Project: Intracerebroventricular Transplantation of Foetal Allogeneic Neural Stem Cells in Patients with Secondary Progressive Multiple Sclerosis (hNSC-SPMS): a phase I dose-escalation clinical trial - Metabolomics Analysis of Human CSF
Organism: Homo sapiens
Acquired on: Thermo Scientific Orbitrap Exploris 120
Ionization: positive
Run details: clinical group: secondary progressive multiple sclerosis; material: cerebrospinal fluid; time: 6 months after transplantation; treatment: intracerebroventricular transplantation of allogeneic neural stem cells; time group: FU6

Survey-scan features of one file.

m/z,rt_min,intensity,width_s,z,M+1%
362.926,3.60,1.4e6,22,-,-
498.901,3.60,8.2e5,25,-,-
716.230,3.61,1.4e6,5,1,68
723.164,3.61,1.0e6,2,1,54
90.977,3.62,2.3e6,18,-,-
709.149,3.65,1.9e6,2,1,65
704.193,3.65,8.1e5,2,1,62
929.226,3.66,7.0e6,7,1,86
924.271,3.66,3.1e6,6,1,84
113.071,3.68,1.0e6,1,-,-
785.148,3.70,4.0e6,2,1,64
81.045,3.70,3.1e6,8,-,-
83.060,3.70,1.0e6,1,-,-
124.087,3.70,7.8e5,1,-,-
113.071,3.70,7.7e5,1,-,-
781.188,3.73,1.6e8,4,1,73
776.233,3.73,5.6e7,4,1,77
573.147,3.73,9.2e6,2,1,41
741.196,3.73,8.3e6,4,1,55
568.192,3.73,3.7e6,2,1,46
803.170,3.73,3.3e6,5,1,74
519.139,3.73,2.3e6,3,1,41
355.070,3.73,9.0e5,4,1,20
802.248,3.73,1.1e6,3,1,70
709.149,3.75,5.8e6,2,1,63
704.193,3.75,1.1e6,2,1,66
669.156,3.75,8.1e5,2,1,58
785.149,3.76,2.6e6,2,1,60
806.168,3.76,7.9e5,5,-,-
804.265,3.76,2.1e6,5,1,72
498.902,3.78,4.9e6,2,1,8
559.132,3.78,4.3e6,3,1,41
425.215,3.78,3.1e6,3,1,25
74.096,3.78,2.3e6,4,-,-
608.877,3.78,1.2e6,2,1,13
540.890,3.78,1.1e6,2,1,11
633.151,3.78,4.6e6,3,1,50
485.113,3.78,1.9e6,3,1,33
226.951,3.79,2.4e7,2,1,3
90.977,3.79,1.3e7,2,-,-
